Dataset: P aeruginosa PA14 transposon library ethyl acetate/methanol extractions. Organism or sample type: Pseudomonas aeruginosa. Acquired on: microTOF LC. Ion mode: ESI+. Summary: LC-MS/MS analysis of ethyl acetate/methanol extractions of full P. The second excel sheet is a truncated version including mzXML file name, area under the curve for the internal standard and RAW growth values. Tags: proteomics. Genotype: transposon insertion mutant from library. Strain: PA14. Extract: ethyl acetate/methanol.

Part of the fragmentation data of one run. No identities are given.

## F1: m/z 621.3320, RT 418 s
- strong (>40%): 223.052,279.118,453.129,509.188
- medium (10-40%): 107.971,159.089,163.080,193.047,197.139,198.142,215.070,215.144,224.056,271.206,280.122,281.138,335.188,336.189,397.072,506.965,510.196,537.389,554.967
- weak (<10%): 185.147,199.158,227.048,269.213,272.199

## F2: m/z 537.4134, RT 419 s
- strong (>40%): 226.117,369.218,495.304,496.309
- medium (10-40%): 199.067,268.990,270.214,289.013,505.309,513.313

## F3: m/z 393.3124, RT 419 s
- strong (>40%): 149.027
- medium (10-40%): 95.082,150.027
- weak (<10%): 121.040,151.036,244.186,390.195,391.329

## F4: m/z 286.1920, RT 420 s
- strong (>40%): 175.066,186.056
- medium (10-40%): 146.057,147.065,162.056,170.064,172.165,176.067,179.057,184.081,187.056,188.077,198.968,201.077,202.088,214.127,240.238
- weak (<10%): 142.071,145.065,148.074,159.067,174.068,185.086,196.977,198.097,200.075,284.310

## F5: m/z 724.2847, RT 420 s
- strong (>40%): 683.234,685.237,685.436
- medium (10-40%): 279.113,607.381,667.204,684.238,686.233,686.439
- weak (<10%): 264.099,282.077,283.223,333.034,359.046,399.077,403.105,415.104,432.095,433.116,439.213,549.220,551.338,565.193,627.162,629.169,668.210,718.147,721.357

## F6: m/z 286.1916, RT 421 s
- strong (>40%): 175.063,186.055
- medium (10-40%): 146.064,147.067,159.067,174.056,187.050,188.072,189.071,200.065
- weak (<10%): 148.081,158.055,172.072,184.080,202.091,214.092,241.147,265.706,284.167,284.333

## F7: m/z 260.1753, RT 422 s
- strong (>40%): 175.062
- medium (10-40%): 147.072,176.064,184.072,186.057,188.073,189.105,208.787,258.150
- weak (<10%): 104.046,146.062,159.071,172.072,246.091

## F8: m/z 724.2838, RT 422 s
- strong (>40%): 683.230,685.230,685.436
- medium (10-40%): 359.048,669.201,684.243,686.223,686.444
- weak (<10%): 178.128,226.950,263.088,341.337,349.130,350.071,361.049,417.108,431.099,439.189,440.227,481.150,493.151,551.324,612.149,627.167,664.459,667.196,684.985,722.352

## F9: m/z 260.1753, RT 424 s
- strong (>40%): 175.065
- medium (10-40%): 93.060,119.070,145.041,147.065,159.107,161.067,176.058,186.063,188.074,201.068,258.142
- weak (<10%): 132.050,133.056,162.061,172.080,174.051,184.072,189.073,190.078

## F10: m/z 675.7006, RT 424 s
- strong (>40%): 338.343
- medium (10-40%): 303.306,321.318,339.344
- weak (<10%): 69.075,100.073,114.096,121.103,123.121,135.121,142.123,149.133,153.125,156.133,181.162,184.175,195.171,198.188,207.209,209.192,212.199,223.202,226.218,240.233,254.249,261.246,280.269,322.312

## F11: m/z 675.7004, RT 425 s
- strong (>40%): 338.342
- medium (10-40%): 177.166,321.317,339.345
- weak (<10%): 83.087,95.087,109.103,124.116,128.108,135.116,142.123,149.133,156.138,163.144,170.154,179.184,181.195,198.188,240.229,254.251,268.262,282.278,303.310,304.304,322.314,323.316,340.351,564.373

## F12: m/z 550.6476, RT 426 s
- strong (>40%): 219.173,230.111,296.340,298.208,298.346,313.027,509.328,511.435,536.810
- medium (10-40%): 212.107,274.072,276.144,299.343,325.256,326.245,447.438,485.340,493.448,510.330

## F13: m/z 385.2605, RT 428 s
- strong (>40%): 160.996,273.122
- medium (10-40%): 102.014,274.122
- weak (<10%): 104.007,118.974,161.996,162.990,231.101,275.117

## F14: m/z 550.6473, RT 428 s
- strong (>40%): 83.063,297.328,298.343,299.344,326.257,521.211
- medium (10-40%): 123.117,178.127,268.173,379.166,380.172,508.326,509.303,509.419,548.584

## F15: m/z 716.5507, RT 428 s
- strong (>40%): 575.503
- medium (10-40%): 95.087,110.107,247.242,339.302,576.512,577.511,642.381,670.497,714.493
- weak (<10%): 83.087,97.105,111.119,123.117,135.122,153.126,219.211,226.960,260.165,274.177,286.190,287.172,295.221,317.122,572.472,633.478,671.426,713.437

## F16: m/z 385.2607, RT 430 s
- strong (>40%): 160.997,273.122
- medium (10-40%): 102.014,274.125
- weak (<10%): 118.974,161.998,162.991,231.102,275.122

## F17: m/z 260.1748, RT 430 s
- strong (>40%): 175.063
- medium (10-40%): 146.066,147.066,158.064,162.055,188.075,258.152
- weak (<10%): 130.066,147.129,160.073,163.063,173.077,176.066,186.058,189.082,191.073,202.082,237.960

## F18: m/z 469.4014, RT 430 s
- strong (>40%): 110.107,116.053,172.117,268.017,320.013
- medium (10-40%): 208.069,226.106,315.219,368.349,429.302

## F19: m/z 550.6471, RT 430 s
- strong (>40%): 203.116,260.166,296.333,298.346,300.226,313.185,385.248,547.387,548.376
- medium (10-40%): 548.609

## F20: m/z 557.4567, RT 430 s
- strong (>40%): 151.137,161.075,270.245,274.146,288.200,300.193,401.211,554.368

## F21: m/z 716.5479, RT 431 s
- strong (>40%): 575.500
- medium (10-40%): 237.228,280.262,311.259,481.095,576.502,613.885
- weak (<10%): 95.087,125.120,141.130,143.060,149.130,247.243,257.285,283.695,313.287,339.295,418.254,444.275,479.363,571.467,577.514,578.513,601.284

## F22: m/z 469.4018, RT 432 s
- strong (>40%): 172.118
- medium (10-40%): 116.057,162.006,202.109,244.215,256.274,369.367,373.307,403.039,408.264,425.336,452.413,466.420,466.885,467.422

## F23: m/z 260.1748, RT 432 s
- strong (>40%): 175.066
- medium (10-40%): 146.064,147.063,162.055,172.064,176.066,186.056,188.070,189.083
- weak (<10%): 130.066,159.071,171.062,174.059,187.067,201.077,216.098,247.142

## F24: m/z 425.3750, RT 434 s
- strong (>40%): 423.323
- medium (10-40%): 407.295,408.301
- weak (<10%): 148.120,152.110,171.061,201.167,245.231,323.247,351.234,361.249,365.234,376.230,391.259,393.270,409.242,422.304,422.499

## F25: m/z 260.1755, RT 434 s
- strong (>40%): 175.063
- medium (10-40%): 147.070,159.066,176.071,186.054,188.071,189.068,258.152
- weak (<10%): 119.070,146.063,184.071,190.078,192.069,200.074,212.097

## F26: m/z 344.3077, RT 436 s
- strong (>40%): 328.266,329.269
- medium (10-40%): 188.111,203.116,240.247,272.207,273.207,330.274,341.302,342.250
- weak (<10%): 148.112,162.128,175.163,189.113,230.111,231.166,232.175,246.181,270.087,290.249,302.250,314.246

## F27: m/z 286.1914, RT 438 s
- strong (>40%): 175.065,186.057
- medium (10-40%): 146.063,147.072,159.072,176.064,187.057,188.074,189.078,202.091,265.945,284.328
- weak (<10%): 132.087,133.049,148.072,163.136,174.055,177.046,183.068,185.084,199.058,200.089,214.089,231.205,268.174

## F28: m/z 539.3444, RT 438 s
- strong (>40%): 497.282,498.281
- medium (10-40%): 302.195,363.168,536.796
- weak (<10%): 175.062,214.005,303.193,441.199,442.223,443.215,499.295,499.566,514.772,536.457,537.328

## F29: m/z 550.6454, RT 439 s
- strong (>40%): 260.228,286.170,298.347,300.348,307.113,341.243,343.153,511.440,547.485,548.377

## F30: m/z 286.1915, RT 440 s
- strong (>40%): 175.063,186.053
- medium (10-40%): 133.055,146.060,147.063,148.073,159.070,176.066,189.074,200.074,202.087,228.094,284.166
- weak (<10%): 115.050,158.055,174.050,183.078,188.075,190.078,198.087,214.082,254.155

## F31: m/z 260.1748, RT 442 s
- strong (>40%): 147.068,158.055,174.051,175.070
- medium (10-40%): 148.065,176.075,187.058,188.077,258.144

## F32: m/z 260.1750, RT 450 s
- strong (>40%): 175.062
- medium (10-40%): 144.051,146.059,147.062,162.053,186.055,188.069,189.067,258.138
- weak (<10%): 174.958

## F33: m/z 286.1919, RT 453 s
- strong (>40%): 133.047,175.060,186.053,188.070
- medium (10-40%): 136.131,143.074,146.058,159.066,160.075,162.062,174.062,176.061,191.080,202.084,284.173,284.313

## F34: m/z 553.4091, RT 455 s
- strong (>40%): 313.179
- medium (10-40%): 263.201,314.172,550.629,551.638
- weak (<10%): 233.117,289.173,292.870,297.337,298.344,299.341,302.171,312.194,315.183,434.320,519.537,551.387

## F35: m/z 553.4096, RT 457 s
- strong (>40%): 313.183
- medium (10-40%): 314.184,550.630
- weak (<10%): 240.268,263.196,264.202,312.178,315.179,471.110,511.387,551.389,551.629

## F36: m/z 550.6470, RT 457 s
- strong (>40%): 313.181
- medium (10-40%): 298.355,314.178
- weak (<10%): 130.161,263.198,264.192,270.162,281.210,299.344,354.211,357.144,507.366,516.350,548.288,548.438

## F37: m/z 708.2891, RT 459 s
- strong (>40%): 667.238
- medium (10-40%): 333.060,651.204,668.247,669.235,670.246,671.222
- weak (<10%): 175.113,254.096,279.114,300.024,317.036,318.056,334.041,343.052,383.093,415.104,423.031,433.131,434.112,435.117,588.276,589.281,652.197,653.223,668.741,685.251,688.240

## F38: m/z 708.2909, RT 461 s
- strong (>40%): 667.239,668.243
- medium (10-40%): 433.112,479.097,669.237
- weak (<10%): 279.114,299.028,302.095,315.060,316.057,318.031,361.056,363.118,367.052,379.937,383.088,386.087,389.086,417.122,437.183,564.464,611.171,612.180,651.213,665.461,669.743,670.233,705.490

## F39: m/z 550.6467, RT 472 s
- strong (>40%): 288.200,298.351,327.017,340.172,353.215,357.143,469.409,475.393,511.378
- medium (10-40%): 260.155,547.391

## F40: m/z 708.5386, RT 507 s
- strong (>40%): 439.206,495.267,551.328,607.392
- medium (10-40%): 383.143,440.205,496.268,552.337,608.399,663.455
- weak (<10%): 106.072,148.121,158.971,226.952,284.922,294.271,327.077,420.097,497.273,497.381,553.344,554.343,608.893,609.393,664.461,665.452,669.473,688.836

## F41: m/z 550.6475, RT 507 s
- strong (>40%): 240.120,298.346,509.394,547.465
- medium (10-40%): 481.266,507.411,548.611

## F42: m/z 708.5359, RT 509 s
- strong (>40%): 495.268,551.330,607.393
- medium (10-40%): 383.146,439.208,496.268,552.334,608.399,609.411,663.458,664.466
- weak (<10%): 183.097,200.951,237.126,327.111,363.167,375.318,380.249,384.147,440.208,441.215,442.197,446.308,497.260,553.337,554.335,569.459,665.466

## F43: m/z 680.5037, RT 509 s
- strong (>40%): 439.204,495.268,551.331,607.392
- medium (10-40%): 363.170,383.139,440.210,496.275,552.329,608.399,609.394,663.454
- weak (<10%): 168.108,251.047,315.197,327.078,384.140,441.251,497.264,498.272,506.921,553.335,577.611,623.750,651.594,664.461,665.456,677.953

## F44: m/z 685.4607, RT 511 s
- strong (>40%): 354.294,385.150,441.211,496.263,497.270,551.337,552.339,553.335,608.388,609.393
- medium (10-40%): 311.316,342.870,364.171,384.144,439.198,440.200,466.321,495.271,554.348,619.949,659.916,664.448,665.203,665.473,682.094,683.550

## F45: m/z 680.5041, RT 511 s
- strong (>40%): 439.202,495.265,551.327,607.388
- medium (10-40%): 383.141,440.207,496.263,552.331,608.395,664.456
- weak (<10%): 227.181,297.108,307.125,327.077,384.146,385.146,423.052,441.216,475.755,497.266,553.342,563.677,609.424,663.456,665.460

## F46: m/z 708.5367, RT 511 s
- strong (>40%): 439.207,495.262,551.328,552.337,607.386
- medium (10-40%): 383.147,440.206,496.272,608.395,663.448,664.454
- weak (<10%): 211.087,242.932,243.927,302.195,307.099,326.280,327.070,371.155,384.148,427.311,497.293,553.331,609.424,663.852,670.668,695.758,706.406

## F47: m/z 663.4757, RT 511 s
- strong (>40%): 439.202,495.262,551.327
- medium (10-40%): 327.079,383.141,384.145,440.205,496.257,552.323,607.391,608.402
- weak (<10%): 251.033,252.057,308.119,341.113,341.832,363.184,385.111,392.286,494.242,495.006,497.270,545.782,553.361,617.555,647.417,660.604,661.480

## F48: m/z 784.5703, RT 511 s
- strong (>40%): 122.099
- medium (10-40%): 123.099,124.089
- weak (<10%): 340.349,439.198,446.980,496.249,551.315,607.396,663.441,664.459,685.448

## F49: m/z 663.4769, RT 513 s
- strong (>40%): 383.143,439.204,495.268,551.329
- medium (10-40%): 251.049,327.079,440.211,441.208,496.270,552.332,607.393,608.397
- weak (<10%): 147.117,148.128,307.111,328.077,363.192,364.183,384.145,457.200,497.280,513.298,553.344,555.134,608.639,609.384,625.533,650.699

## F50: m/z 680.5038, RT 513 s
- strong (>40%): 439.201,495.265,551.328,607.391
- medium (10-40%): 383.139,440.211,496.264,552.336,608.397,663.458
- weak (<10%): 165.900,203.089,327.065,357.180,363.180,364.171,379.690,384.159,407.750,441.058,441.215,473.396,497.276,553.329,608.188,609.413,664.456,665.462

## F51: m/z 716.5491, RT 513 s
- strong (>40%): 575.500
- medium (10-40%): 135.123,137.131,265.254,266.274,280.260,309.295,311.266,444.290,576.508,577.513
- weak (<10%): 69.070,85.039,109.113,149.135,155.018,156.075,198.052,205.202,237.218,282.264,339.280,414.211,497.267,574.910,575.309,661.409
